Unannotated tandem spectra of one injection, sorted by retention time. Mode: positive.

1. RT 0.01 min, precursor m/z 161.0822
<mass>54.035 57.045 68.050 69.045 79.029 92.050 93.045 95.061 96.045 105.070 107.061 108.056 111.056 119.061 119.086 120.056 121.064 134.071 161.083</mass>
<I>17 4 37 7 15 6 67 17 24 5 4 4 6 20 4 78 33 21 100</I>

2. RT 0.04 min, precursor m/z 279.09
<mass>57.071 149.023 219.057 272.952 279.093</mass>
<I>4 100 5 3 22</I>

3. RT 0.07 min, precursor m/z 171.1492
<mass>72.045 83.086 89.071 129.088 171.149</mass>
<I>78 30 100 5 97</I>

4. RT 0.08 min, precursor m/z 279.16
<mass>57.071 149.023 161.198</mass>
<I>6 100 3</I>

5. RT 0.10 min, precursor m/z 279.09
<mass>67.987 71.086 149.023 255.135</mass>
<I>3 5 100 3</I>

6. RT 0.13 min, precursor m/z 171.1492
<mass>72.045 83.086 89.071 171.149</mass>
<I>69 21 100 76</I>

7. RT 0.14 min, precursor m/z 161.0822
<mass>54.034 68.050 69.045 79.029 92.049 93.045 95.061 96.045 108.056 119.061 120.056 121.064 134.071 149.845 161.082</mass>
<I>6 38 7 8 5 63 20 23 6 18 73 27 9 4 100</I>

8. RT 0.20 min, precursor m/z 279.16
<mass>60.953 103.902 149.023 219.056</mass>
<I>3 3 100 3</I>

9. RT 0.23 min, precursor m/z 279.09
<mass>51.922 57.071 65.080 71.086 149.023 173.081 192.869 219.058 279.092</mass>
<I>3 5 25 5 100 4 4 6 31</I>

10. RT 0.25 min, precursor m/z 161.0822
<mass>54.035 67.030 68.050 69.045 79.030 84.077 93.045 95.061 96.045 105.045 105.070 111.056 119.061 120.056 121.064 134.071 161.082</mass>
<I>9 8 37 8 5 5 82 9 29 5 7 5 18 90 37 24 100</I>

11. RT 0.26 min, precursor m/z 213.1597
<mass>65.040 84.945 87.038 88.076 213.160</mass>
<I>44 7 6 100 23</I>

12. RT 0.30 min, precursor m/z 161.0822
<mass>54.034 60.982 65.077 65.081 67.030 68.050 69.045 79.030 92.050 93.045 94.048 95.061 96.045 105.889 108.056 119.061 119.086 120.056 121.064 134.071 161.082</mass>
<I>8 4 8 23 5 31 4 5 7 62 4 24 22 4 5 18 5 79 32 7 100</I>

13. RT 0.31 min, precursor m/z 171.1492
<mass>72.045 83.086 84.887 89.071 171.149</mass>
<I>85 23 5 100 88</I>

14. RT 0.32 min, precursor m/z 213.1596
<mass>70.084 88.076 119.907 131.081 213.160</mass>
<I>5 100 6 8 7</I>

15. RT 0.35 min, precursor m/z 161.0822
<mass>51.049 54.035 65.078 67.029 68.050 69.019 69.045 79.030 80.050 92.050 93.045 95.061 96.045 105.070 111.055 119.061 120.056 121.064 134.071 161.082</mass>
<I>4 8 23 6 36 3 9 19 5 7 56 8 14 6 5 15 76 25 10 100</I>

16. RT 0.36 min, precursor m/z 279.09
<mass>57.071 65.042 65.046 81.971 149.023 219.057 279.094</mass>
<I>4 8 20 3 100 5 32</I>

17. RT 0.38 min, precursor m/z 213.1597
<mass>80.956 88.076 98.032 195.084 213.160</mass>
<I>5 100 5 6 6</I>

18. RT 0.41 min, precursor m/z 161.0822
<mass>54.035 67.030 68.050 69.045 79.030 89.100 92.050 93.045 95.061 96.045 105.070 107.061 111.056 119.061 120.056 121.064 134.072 136.051 161.082</mass>
<I>7 4 42 4 20 3 9 69 25 23 5 7 7 15 72 22 15 6 100</I>

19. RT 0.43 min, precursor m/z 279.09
<mass>57.071 149.023 256.787 279.094</mass>
<I>4 100 3 22</I>

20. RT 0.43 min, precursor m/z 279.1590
<mass>57.071 101.058 149.023 219.056</mass>
<I>4 3 100 4</I>

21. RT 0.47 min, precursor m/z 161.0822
<mass>54.035 67.030 68.050 69.045 77.919 79.023 79.029 92.050 93.045 94.053 95.061 96.045 105.071 107.060 108.056 111.055 119.061 120.056 121.064 134.071 161.082</mass>
<I>23 7 44 8 4 4 9 15 70 5 17 27 7 5 8 6 27 100 26 21 100</I>

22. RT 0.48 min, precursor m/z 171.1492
<mass>72.045 83.086 89.071 102.042 171.149</mass>
<I>69 12 100 5 97</I>

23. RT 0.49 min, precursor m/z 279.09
<mass>57.071 66.073 71.086 94.986 149.023 219.059 279.093</mass>
<I>5 11 5 4 100 5 34</I>

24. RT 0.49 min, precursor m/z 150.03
<mass>65.039 67.030 93.034 93.070 107.086 111.045 121.029 121.040 122.032 150.027</mass>
<I>15 16 11 3 3 3 100 16 15 84</I>

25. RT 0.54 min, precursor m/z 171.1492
<mass>69.996 72.045 83.086 89.071 171.149</mass>
<I>5 84 24 100 86</I>

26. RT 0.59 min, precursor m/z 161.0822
<mass>54.034 68.050 69.045 79.029 92.050 93.045 93.902 95.061 96.045 105.070 111.056 119.061 120.056 121.063 133.101 134.072 161.082</mass>
<I>9 41 5 22 5 61 5 11 19 6 7 10 78 29 6 19 100</I>

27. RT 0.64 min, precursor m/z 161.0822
<mass>54.035 68.050 69.045 79.030 92.049 93.045 95.061 96.045 105.071 107.061 108.056 119.061 119.086 120.056 121.064 133.101 134.071 161.083</mass>
<I>11 34 5 10 6 53 10 14 6 6 8 8 8 83 30 7 12 100</I>

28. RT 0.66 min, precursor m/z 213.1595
<mass>88.076 98.072 180.894 202.088 213.160</mass>
<I>100 8 7 6 24</I>

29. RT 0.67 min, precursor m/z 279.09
<mass>57.071 71.086 149.023 150.027 279.094</mass>
<I>4 5 100 4 31</I>

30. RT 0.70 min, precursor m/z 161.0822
<mass>54.035 67.030 68.050 79.030 92.050 93.045 95.061 96.045 105.071 109.150 111.056 119.061 119.085 120.056 121.064 134.071 161.083</mass>
<I>8 8 46 13 8 90 14 25 7 6 7 30 8 93 36 10 100</I>

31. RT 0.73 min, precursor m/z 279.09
<mass>149.023 150.027 164.924 220.062 279.093</mass>
<I>100 3 3 3 25</I>

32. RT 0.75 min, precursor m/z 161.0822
<mass>54.035 66.034 67.030 68.050 69.045 79.030 92.050 93.045 95.061 96.045 105.070 119.061 119.086 120.056 121.064 134.071 161.082</mass>
<I>15 4 6 41 5 20 4 56 20 22 5 19 5 77 27 21 100</I>

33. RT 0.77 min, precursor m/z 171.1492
<mass>72.045 83.086 89.071 171.149</mass>
<I>72 10 100 91</I>

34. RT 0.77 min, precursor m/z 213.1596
<mass>88.076 97.987 125.923 213.160</mass>
<I>100 6 6 7</I>

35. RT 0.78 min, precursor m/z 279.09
<mass>65.065 69.075 71.086 72.965 128.026 149.023 158.859 185.238 219.058 279.093</mass>
<I>18 3 4 3 4 100 3 3 5 32</I>

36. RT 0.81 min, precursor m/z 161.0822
<mass>54.035 66.034 67.030 68.050 69.045 79.030 92.050 93.045 94.040 94.053 95.061 96.045 105.045 107.061 108.056 111.056 119.061 120.056 121.064 134.071 136.051 161.082</mass>
<I>10 4 7 38 8 21 10 65 4 4 19 23 3 6 7 9 19 82 27 18 5 100</I>

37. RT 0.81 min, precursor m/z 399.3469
<mass>57.070 59.061 67.055 71.086 73.029 81.070 83.086 85.101 101.060 107.085 109.101 111.044 121.101 135.117 147.117 148.121 161.132 311.295</mass>
<I>39 28 22 100 25 39 23 37 38 23 27 34 23 31 34 20 23 46</I>

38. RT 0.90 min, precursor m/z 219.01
<mass>61.011 63.007 79.021 133.959 134.956 136.061 139.000 140.996 150.951 152.966 157.011 158.013 158.954 159.006 168.961 174.951 178.945 192.962 193.970 196.956 200.999 219.010</mass>
<I>28 5 4 2 50 5 3 5 38 14 63 12 5 100 7 9 11 69 2 5 7 15</I>

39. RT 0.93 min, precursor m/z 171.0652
<mass>65.039 72.045 83.050 83.086 89.071 89.940 93.034 107.951 111.044 112.047 121.040 130.966 139.039 140.042 148.977 155.034 171.065</mass>
<I>5 10 6 3 14 4 7 3 54 2 5 9 100 4 10 7 6</I>

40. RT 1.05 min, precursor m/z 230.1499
<mass>58.066 60.056 61.011 86.060 100.077 100.087 111.055 114.091 128.082 144.113 146.092 184.144 185.060 185.148 212.139 212.175 230.150</mass>
<I>11 3 4 2 6 29 3 4 14 7 4 100 2 5 5 2 7</I>

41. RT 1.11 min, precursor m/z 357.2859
<mass>69.070 96.081 113.107 114.091 131.118 209.164 226.191 227.175 228.179 244.202 245.204 322.249 339.275 340.259 341.261 357.286</mass>
<I>4 19 6 97 33 21 9 100 5 61 4 13 13 32 3 48</I>

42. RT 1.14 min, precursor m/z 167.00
<mass>61.011 71.930 72.938 78.014 79.022 88.953 90.948 93.070 102.948 107.086 116.909 120.081 121.102 134.920 139.000 141.016 142.967 143.967 149.023 149.096 152.930 157.011</mass>
<I>22 5 6 7 26 6 10 4 5 7 9 5 5 58 18 15 37 12 8 4 15 100</I>

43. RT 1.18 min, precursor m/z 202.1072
<mass>61.011 62.019 64.016 69.070 73.065 81.070 84.045 95.086 96.081 102.091 111.044 114.055 124.076 133.101 145.100 155.974 156.102 156.975 159.116 177.956 179.954 184.097</mass>
<I>11 4 34 3 14 2 26 2 39 2 3 3 87 4 3 6 100 3 4 5 9 82</I>

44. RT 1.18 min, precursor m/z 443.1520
<mass>83.011 84.018 95.010 96.018 103.046 112.013 113.021 126.029 132.010 141.134 167.087 185.042 201.036 203.052 206.055 207.060 249.072 259.078 281.098 412.131 413.140 443.150</mass>
<I>3 3 8 2 2 3 18 2 2 2 2 18 5 9 65 9 9 24 3 5 4 100</I>

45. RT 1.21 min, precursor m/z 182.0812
<mass>67.055 69.070 84.960 95.050 96.053 113.060 113.964 114.948 132.959 136.076 154.086 155.975 159.007 177.956 182.081</mass>
<I>43 7 5 100 4 2 4 2 3 4 8 6 4 2 12</I>

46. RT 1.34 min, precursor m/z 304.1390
<mass>60.045 61.029 69.034 69.070 71.086 81.034 85.029 86.024 97.029 97.065 103.039 109.029 114.091 127.039 138.091 142.086 143.090 156.102 184.097 185.100 208.097 250.107</mass>
<I>10 5 11 23 13 7 72 5 46 5 8 14 18 14 4 98 5 6 100 5 21 9</I>

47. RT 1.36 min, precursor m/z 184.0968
<mass>58.029 60.045 69.070 70.074 71.086 86.024 97.065 138.091 156.102 184.097</mass>
<I>2 18 100 3 3 19 7 7 5 24</I>

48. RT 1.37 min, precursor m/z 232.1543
<mass>55.055 69.070 79.022 83.050 96.081 101.060 114.092 115.075 115.095 132.102 214.144 215.147</mass>
<I>6 3 3 2 5 5 100 5 4 17 28 2</I>

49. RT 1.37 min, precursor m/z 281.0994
<mass>72.925 78.014 153.019 157.966 206.055 207.060 281.100</mass>
<I>4 4 4 4 100 6 78</I>

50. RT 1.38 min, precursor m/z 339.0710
<mass>64.896 147.044 163.039 177.018 203.034 204.037 205.049 215.034 229.050 231.029 233.044 261.038 279.049</mass>
<I>2 3 27 4 100 6 5 4 3 11 3 5 5</I>

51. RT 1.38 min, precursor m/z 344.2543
<mass>69.070 89.060 96.081 114.092 115.095 131.118 214.144 227.175 228.159 244.202 326.244 327.226</mass>
<I>2 6 5 100 3 17 3 32 13 13 14 12</I>

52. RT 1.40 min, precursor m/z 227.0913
<mass>55.019 69.070 73.029 96.081 114.091 123.044 140.047 140.082 155.070 167.004 167.070 179.070 181.049 182.053 203.938 209.081</mass>
<I>5 2 43 2 6 9 41 3 35 4 2 3 100 6 2 14</I>

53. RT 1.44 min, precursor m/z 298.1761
<mass>84.056 85.059 85.064 95.086 110.071 178.134 192.962 206.128 224.139 298.176</mass>
<I>100 2 3 5 8 10 2 3 21 82</I>

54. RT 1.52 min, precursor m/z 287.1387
<mass>69.070 118.065 119.073 120.081 122.060 140.071 146.060 147.068 148.075 155.039 170.092 189.115 214.123 216.139 226.124 241.133 242.117 243.124 243.149 252.192 269.129 270.112</mass>
<I>10 41 23 5 25 51 47 72 88 4 7 20 18 8 15 8 100 7 41 4 31 46</I>

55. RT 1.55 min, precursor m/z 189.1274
<mass>55.055 69.034 79.022 91.055 105.070 107.086 119.086 131.086 133.065 133.101 143.085 144.947 145.101 147.080 147.117 156.093 160.088 161.096 161.132 171.117 174.104 189.127</mass>
<I>3 9 3 3 11 4 28 6 5 11 3 5 5 17 20 10 3 8 24 22 27 100</I>

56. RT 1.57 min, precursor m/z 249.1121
<mass>129.070 131.086 141.070 143.086 144.057 157.065 159.080 161.096 169.076 170.072 171.080 173.060 187.075 188.080 188.924 189.091 199.075 204.078 216.078 221.116 231.101 249.112</mass>
<I>21 37 7 8 6 15 73 22 6 6 16 7 53 7 6 28 9 31 12 7 23 100</I>

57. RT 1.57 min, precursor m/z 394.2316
<mass>266.184 267.187 376.220 377.203 394.231</mass>
<I>30 2 1 1 100</I>

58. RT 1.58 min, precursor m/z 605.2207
<mass>63.959 63.963 185.042 201.007 411.143 427.137 442.158 443.112 443.167 444.168 527.898 605.221</mass>
<I>22 32 4 4 4 38 21 5 93 12 3 100</I>

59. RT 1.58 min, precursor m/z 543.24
<mass>157.008 159.023 177.055 187.019 267.117 275.074 276.077 289.052 317.084 333.079 334.085 335.095 336.098 337.100 389.142 409.183 410.187 411.198 412.200 543.240</mass>
<I>1 1 1 1 1 2 1 1 1 4 1 18 3 1 1 1 1 9 1 100</I>

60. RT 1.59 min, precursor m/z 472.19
<mass>83.011 95.011 96.019 112.014 113.021 126.029 185.042 201.037 202.045 203.053 219.063 234.086 235.091 259.078 260.081 277.105 278.107 309.131 440.166 441.172 442.175 472.187</mass>
<I>4 6 4 6 12 4 17 9 4 8 7 100 26 21 5 12 3 5 6 15 7 34</I>

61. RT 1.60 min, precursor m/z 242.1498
<mass>69.070 84.960 86.035 114.066 114.092 115.070 116.046 156.077 157.081 174.087</mass>
<I>35 3 7 81 2 3 100 84 4 41</I>

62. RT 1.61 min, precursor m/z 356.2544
<mass>85.065 96.081 113.060 113.108 114.091 115.095 131.118 190.123 207.149 208.133 226.191 227.175 244.202</mass>
<I>10 6 10 3 100 4 11 5 3 18 3 11 4</I>

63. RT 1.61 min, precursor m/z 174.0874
<mass>59.050 86.035 86.060 91.055 98.035 114.066 115.070 116.046 119.049 156.077 174.088</mass>
<I>4 10 4 3 4 84 2 100 3 28 2</I>

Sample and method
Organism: Euphorbiaceae
Mass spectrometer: Q-Exactive Plus
Preparation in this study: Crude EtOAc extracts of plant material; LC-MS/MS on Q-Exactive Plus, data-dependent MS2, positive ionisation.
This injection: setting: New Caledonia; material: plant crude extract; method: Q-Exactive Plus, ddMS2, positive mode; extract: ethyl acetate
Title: New Caledonian Euphorbiaceae part2
MassIVE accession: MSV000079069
